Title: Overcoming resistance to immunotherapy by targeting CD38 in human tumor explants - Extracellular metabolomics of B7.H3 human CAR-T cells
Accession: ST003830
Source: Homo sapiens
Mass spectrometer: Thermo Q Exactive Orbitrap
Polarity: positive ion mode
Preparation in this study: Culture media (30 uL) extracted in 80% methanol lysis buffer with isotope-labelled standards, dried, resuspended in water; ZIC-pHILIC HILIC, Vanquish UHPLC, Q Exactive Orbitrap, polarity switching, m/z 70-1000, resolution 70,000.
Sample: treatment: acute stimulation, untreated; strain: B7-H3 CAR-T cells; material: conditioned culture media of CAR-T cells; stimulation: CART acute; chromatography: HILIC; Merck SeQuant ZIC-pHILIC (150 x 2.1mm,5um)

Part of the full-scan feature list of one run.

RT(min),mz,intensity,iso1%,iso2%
5.26,289.139,4.1e5,-,-
5.28,292.125,2.1e6,11,22
5.28,509.218,1.4e6,-,-
5.28,262.165,1.3e6,-,-
5.28,228.098,1.2e6,-,-
5.28,149.064,1.2e6,-,-
5.28,141.071,7.5e5,-,-
5.28,173.085,7.5e5,-,-
5.28,185.056,4.9e5,-,-
5.28,315.119,4.9e5,-,-
5.28,162.076,4.7e5,-,-
5.28,302.104,4.1e5,-,-
5.30,295.066,3.7e6,12,-
5.30,130.159,2.5e6,-,-
5.30,142.050,1.9e6,-,-
5.30,110.035,5.2e5,-,-
5.30,168.138,4.2e5,-,-
5.32,273.125,3.2e6,13,-
5.32,87.100,2.4e6,-,-
5.32,148.097,1.3e6,-,-
5.32,272.129,7.3e5,-,-
5.32,310.114,6.4e5,-,-
5.32,317.140,5.9e5,-,-
5.34,269.144,2.4e6,-,-
5.34,323.186,5.4e5,-,-
5.36,424.216,3.3e6,14,-
5.36,324.182,2.2e6,-,-
5.36,423.219,1.5e6,-,-
5.36,266.104,1.2e6,-,-
5.36,428.156,1.1e6,-,-
5.38,174.090,7.4e5,-,-
5.38,415.098,6.7e5,-,-
5.38,380.172,5.9e5,-,-
5.39,175.002,3.5e6,-,-
5.39,316.137,3.2e6,-,-
5.39,291.170,1.1e6,-,-
5.39,210.096,8.4e5,-,-
5.39,275.158,4.1e5,-,-
5.41,132.095,2.3e6,-,-
5.41,86.100,1.3e6,-,-
5.41,137.053,1.1e6,-,-
5.41,241.082,7.2e5,-,-
5.43,144.102,2.2e6,-,-
5.43,126.066,1.7e6,-,-
5.43,258.109,1.3e6,-,-
5.43,132.091,8.6e5,-,-
5.43,217.097,7.5e5,-,-
5.43,269.137,5.1e5,-,-
5.45,132.118,1.2e6,-,-
5.45,270.145,4.7e5,-,-
5.47,192.066,2.2e6,-,-
5.47,132.084,1.5e6,-,-
5.47,142.069,6.8e5,-,-
5.47,86.088,4.5e5,-,-
5.49,136.076,1.8e6,-,-
5.49,111.055,1.2e6,-,-
5.49,102.066,7.7e5,-,-
5.49,329.143,5.8e5,-,-
5.51,174.132,4.3e5,-,-
5.53,245.150,1.9e6,-,-
5.53,138.116,1.6e6,-,-
5.53,98.071,1.5e6,-,-
5.53,420.150,9.0e5,24,-
5.53,146.060,6.0e5,-,-
5.55,175.119,7.2e5,-,-
5.55,319.116,4.1e5,-,-
5.57,132.062,2.6e6,-,-
5.57,230.114,1.8e6,-,-
5.57,132.120,1.3e6,-,-
5.57,132.093,1.2e6,-,-
5.57,187.144,5.3e5,-,-
5.57,130.050,4.8e5,-,-
5.57,343.064,4.4e5,-,-
5.57,88.103,4.1e5,-,-
5.59,73.076,1.0e6,-,-
5.59,86.076,7.5e5,-,-
5.60,86.093,1.5e6,-,-
5.60,86.118,6.0e5,-,-
5.62,132.143,2.3e6,-,-
5.62,86.093,1.2e6,-,-
5.62,87.094,1.0e6,-,-
5.62,159.077,7.1e5,-,-
5.62,128.082,4.3e5,-,-
5.64,320.134,1.2e6,-,-
5.64,244.154,7.0e5,-,-
5.64,227.086,6.0e5,-,-
5.66,201.168,7.5e5,-,-
5.68,125.071,2.3e6,-,-
5.68,158.081,1.1e6,-,-
5.72,76.076,3.9e6,-,-
5.72,83.060,3.8e6,-,-
5.72,239.139,1.7e6,15,-
5.72,163.071,9.1e5,-,-
5.72,86.060,9.0e5,-,-
5.72,277.066,7.7e5,-,-
5.72,199.089,7.6e5,-,-
5.72,151.144,7.0e5,-,-
5.72,204.113,5.3e5,-,-
5.72,152.047,4.4e5,-,-
5.72,176.092,4.2e5,-,-
5.72,201.087,4.1e5,-,-
5.74,370.234,1.7e6,-,-
5.74,202.119,1.2e6,-,-
5.74,269.125,4.7e5,-,-
5.74,198.113,4.3e5,-,-
5.76,286.140,8.2e5,-,-
5.76,217.118,7.4e5,-,-
5.76,249.108,5.5e5,-,-
5.76,184.108,5.5e5,-,-
5.76,128.107,5.1e5,-,-
5.76,200.092,4.5e5,-,-
5.78,132.142,1.3e6,-,-
5.78,271.110,7.2e5,-,-
5.78,215.066,6.7e5,-,-
5.78,168.138,4.0e5,-,-
5.80,123.055,1.5e6,-,-
5.80,128.954,1.5e6,-,-
5.80,162.076,4.1e5,-,-
5.82,160.097,9.0e5,-,-
5.82,206.127,6.0e5,-,-
5.82,527.226,4.8e5,-,-
5.82,358.197,4.4e5,-,-
5.82,276.090,4.2e5,-,-
5.83,350.182,1.8e6,-,-
5.83,112.051,1.6e6,-,-
5.83,194.085,1.2e6,-,-
5.83,110.071,9.3e5,-,-
5.83,137.082,7.6e5,-,-
5.83,275.124,5.2e5,-,-
5.83,265.118,4.8e5,-,-
5.83,168.077,4.8e5,-,-
5.83,207.124,4.7e5,-,-
5.83,158.045,4.6e5,-,-
5.85,193.155,2.6e6,-,-
5.87,526.223,1.3e6,-,-
5.87,106.086,1.2e6,-,-
5.87,203.055,5.8e5,-,-
5.87,84.081,4.3e5,-,-
5.89,304.150,1.6e6,-,-
5.89,132.119,1.3e6,-,-
5.89,132.115,1.0e6,-,-
5.89,257.077,4.3e5,-,-
5.89,86.105,4.1e5,-,-
5.91,132.143,2.8e6,-,-
5.91,115.076,7.6e5,-,-
5.91,118.053,6.6e5,-,-
5.93,87.094,1.3e6,-,-
5.93,132.086,9.8e5,-,-
5.93,82.065,7.7e5,-,-
5.93,223.165,6.7e5,-,-
5.93,195.038,6.2e5,-,-
5.93,135.110,5.8e5,-,-
5.95,132.094,2.1e6,-,-
5.95,132.112,1.4e6,-,-
5.95,118.080,1.3e6,-,-
5.95,118.094,8.9e5,-,-
5.95,132.122,4.6e5,-,-
5.95,326.192,4.4e5,-,-
5.97,132.109,3.3e6,-,-
5.97,176.066,2.6e6,-,-
5.97,132.061,2.4e6,-,-
5.97,132.110,1.9e6,-,-
5.97,132.092,1.5e6,-,-
5.97,132.113,1.3e6,-,-
5.97,80.050,1.1e6,-,-
5.97,118.077,8.8e5,-,-
5.97,118.096,7.8e5,-,-
5.97,288.192,5.1e5,-,-
5.99,118.052,1.9e6,-,-
5.99,118.080,1.7e6,-,-
5.99,118.101,9.4e5,-,-
6.01,132.063,2.3e6,-,-
6.01,120.093,1.0e6,-,-
6.01,118.098,8.0e5,-,-
6.03,217.082,1.1e6,-,-
6.03,156.042,8.2e5,-,-
6.03,118.072,7.9e5,-,-
6.03,119.093,5.4e5,-,-
6.03,291.070,4.2e5,-,-
6.04,118.120,1.8e6,-,-
6.06,257.147,2.6e6,-,-
6.06,176.140,8.7e5,-,-
6.06,291.203,6.5e5,-,-
6.06,132.089,5.9e5,-,-
6.08,140.068,3.4e6,-,-
6.08,225.087,1.2e6,-,-
6.10,132.144,1.9e6,-,-
6.10,276.108,8.9e5,-,-
6.10,132.118,5.5e5,-,-
6.10,86.076,4.9e5,-,-
6.12,118.092,3.9e6,-,-
6.12,118.121,1.4e6,-,-
6.12,86.118,6.3e5,-,-
6.12,181.097,5.5e5,-,-
6.12,277.103,4.9e5,-,-
6.14,233.113,1.1e6,-,-
6.14,118.078,6.1e5,-,-
6.16,188.060,5.4e5,-,-
6.18,248.149,1.2e6,-,-
6.18,90.066,7.9e5,-,-
6.18,142.123,6.9e5,-,-
6.20,150.052,1.7e6,-,-
6.20,173.056,1.1e6,-,-
6.20,207.104,7.4e5,-,-
6.24,154.050,7.9e5,-,-
6.24,117.057,6.5e5,-,-
6.24,145.084,6.0e5,-,-
6.24,171.028,4.2e5,-,-
6.25,188.062,1.2e6,-,-
6.25,205.087,1.0e6,-,-
6.25,239.086,6.1e5,-,-
6.25,337.162,5.2e5,-,-
6.25,377.146,4.4e5,-,-
6.25,322.176,4.1e5,-,-
6.27,133.026,6.8e5,-,-
6.27,322.107,6.1e5,-,-
6.27,157.072,4.8e5,-,-
6.29,249.061,1.5e6,24,-
6.29,409.187,1.5e6,24,-
6.29,150.050,1.2e6,-,-
6.29,160.108,9.2e5,-,-
6.29,249.108,5.7e5,-,-
6.29,273.160,5.7e5,-,-
6.31,120.066,3.6e6,-,-
6.31,132.081,3.1e6,12,-
6.31,170.060,2.3e6,-,-
6.31,105.056,1.3e6,-,-
6.31,206.095,1.0e6,-,-
6.31,133.037,5.1e5,-,-
6.33,130.065,1.0e6,-,-
6.33,189.068,7.6e5,-,-
6.33,115.054,6.2e5,-,-
6.33,150.038,4.3e5,-,-
6.35,227.079,1.4e6,-,-
6.35,188.063,1.2e6,-,-
6.35,143.073,1.1e6,-,-
6.35,243.053,8.9e5,-,-
6.35,205.082,8.2e5,-,-
6.35,142.065,6.1e5,-,-
6.35,283.123,6.1e5,-,-
6.37,109.063,2.6e6,-,-
6.37,87.026,2.2e6,-,-
6.37,208.118,2.0e6,-,-
6.37,282.120,1.8e6,-,-
6.37,188.064,1.5e6,-,-
6.37,105.037,1.1e6,-,-
6.37,184.108,1.1e6,-,-
6.37,134.031,1.0e6,-,-
6.37,140.044,7.5e5,-,-
6.37,160.076,6.9e5,-,-
6.37,85.029,6.5e5,-,-
6.37,388.190,6.2e5,-,-
6.37,117.057,5.6e5,-,-
6.37,157.097,5.2e5,-,-
6.37,196.097,4.7e5,-,-
6.37,185.065,4.3e5,-,-
6.37,155.075,4.1e5,-,-
6.39,142.098,2.0e6,-,-
6.39,155.069,1.9e6,-,-
6.39,213.087,1.6e6,-,-
6.39,119.069,5.9e5,-,-
6.41,150.052,3.3e6,-,-
6.41,125.071,3.3e6,8,-
6.41,151.058,3.1e6,-,-
6.41,150.064,2.5e6,-,-
6.41,138.055,2.2e6,10,-
6.41,158.068,2.1e6,-,-
6.41,150.067,1.6e6,-,-
6.41,106.049,1.2e6,-,-
6.41,194.023,9.8e5,-,-
6.41,100.051,7.9e5,-,-
6.41,236.077,7.5e5,-,-
6.41,135.003,6.4e5,-,-
6.41,133.039,5.7e5,-,-
6.41,291.116,5.6e5,-,-
6.41,107.066,5.5e5,-,-
6.41,195.077,5.3e5,-,-
6.41,115.021,5.2e5,-,-
6.41,150.078,4.2e5,-,-
6.43,175.054,2.7e6,-,-
6.43,152.063,1.9e6,-,-
6.43,150.010,1.0e6,-,-
6.43,214.091,1.0e6,-,-
6.43,218.121,9.8e5,-,-
6.43,133.027,7.9e5,-,-
6.43,133.037,6.6e5,-,-
6.43,232.101,6.5e5,-,-
6.43,183.077,6.4e5,-,-
6.43,213.123,6.3e5,-,-
6.43,151.123,5.4e5,-,-
6.43,150.109,5.1e5,-,-
6.43,75.026,4.7e5,-,-
6.45,118.065,3.2e6,-,-
6.45,177.102,6.4e5,-,-
6.45,105.001,5.2e5,-,-
6.45,126.055,4.1e5,-,-
6.47,221.092,1.6e6,-,-
6.47,186.076,8.3e5,-,-
6.47,74.024,4.2e5,-,-
6.48,167.082,2.0e6,-,-
6.50,238.109,1.5e6,11,-
6.52,253.109,1.1e6,22,-
6.52,253.080,1.0e6,-,-
6.52,221.113,1.0e6,-,-
6.52,275.091,8.5e5,-,-
6.52,270.135,8.4e5,-,-
6.52,273.108,7.1e5,-,-
6.52,132.012,5.7e5,-,-
6.52,113.048,4.9e5,-,-
6.52,373.113,4.2e5,-,-
6.54,90.091,3.0e6,6,-
6.54,104.071,2.6e6,-,-
6.54,187.072,1.2e6,-,-
6.54,178.123,9.1e5,-,-
6.54,374.109,6.8e5,-,-
6.54,282.049,5.5e5,-,-
6.54,199.064,4.9e5,-,-
6.54,374.136,4.5e5,-,-
6.56,266.075,3.5e6,11,-
6.56,90.055,2.3e6,-,-
6.60,232.082,2.3e6,11,-
6.60,204.087,1.6e6,-,-
6.62,159.077,3.1e6,7,-
6.62,261.108,1.0e6,-,-
6.62,228.196,1.0e6,-,-
6.62,269.124,7.8e5,-,-
6.62,222.097,7.8e5,-,-
6.62,230.102,4.3e5,-,-
6.64,302.152,5.5e5,-,-
6.64,307.076,4.9e5,-,-
6.66,119.082,1.1e6,-,-
6.66,189.087,6.5e5,-,-
6.68,264.108,5.4e5,25,-
6.70,83.060,3.5e6,-,-
6.70,261.121,5.0e5,-,-
6.70,168.139,4.2e5,-,-
6.70,166.108,4.2e5,-,-
6.71,153.066,2.6e6,9,-
6.71,160.097,1.0e6,-,-
6.71,111.055,5.5e5,-,-
6.71,178.108,4.9e5,-,-
6.73,239.139,2.0e6,-,-
6.73,210.160,7.8e5,13,-
6.73,286.105,6.1e5,-,-
6.73,86.060,4.2e5,-,-
6.75,114.092,1.6e6,-,-
6.75,276.090,7.4e5,21,-
6.75,177.087,6.6e5,-,-
6.75,109.101,4.1e5,-,-
6.77,294.101,3.5e6,-,-
6.77,127.087,8.3e5,-,-
6.77,205.104,6.9e5,-,-
6.77,236.055,4.2e5,-,-
6.79,186.160,1.4e6,11,-
6.79,174.039,9.8e5,-,-
6.79,145.072,4.3e5,-,-
6.81,137.071,7.0e5,-,-
6.81,146.981,5.8e5,-,-
6.83,243.060,5.2e5,-,-
6.83,295.104,4.3e5,-,-
6.83,200.053,4.1e5,-,-
6.85,146.045,7.6e5,-,-
6.85,154.086,4.7e5,-,-
6.87,234.077,1.6e6,9,-
6.87,314.107,5.9e5,-,-
6.87,188.056,4.6e5,-,-
6.89,202.119,3.6e6,8,-
6.89,172.133,2.1e6,-,-
6.89,158.154,1.7e6,10,-
6.89,134.081,1.4e6,-,-
6.89,203.139,1.2e6,12,-
6.89,237.087,1.0e6,15,-
6.89,509.219,9.2e5,28,-
6.89,166.098,7.8e5,-,-
6.89,199.072,7.0e5,-,-
6.89,172.108,6.4e5,-,-
6.89,267.145,6.2e5,-,-
6.89,142.050,4.1e5,-,-
6.91,158.081,2.8e6,8,-
6.91,74.024,1.3e6,-,-
6.91,144.982,1.1e6,-,-
6.95,105.074,1.7e6,11,-
6.97,158.118,2.2e6,9,-
6.97,195.038,1.7e6,-,-
6.97,233.113,1.1e6,-,-
6.97,162.113,9.2e5,10,-
6.97,199.058,4.1e5,-,-
6.99,116.107,8.4e5,-,-
6.99,241.118,5.4e5,-,-
7.01,173.056,1.7e6,7,-
7.02,165.051,1.9e6,-,-
7.02,155.082,1.3e6,-,-
7.02,168.077,1.2e6,11,-
7.02,144.102,9.9e5,-,-
7.02,263.076,6.6e5,-,-
7.02,687.215,5.3e5,40,-
7.02,413.142,4.7e5,-,-
7.02,333.091,4.6e5,-,-
7.04,245.077,1.9e6,12,-
7.04,275.124,1.3e6,15,-
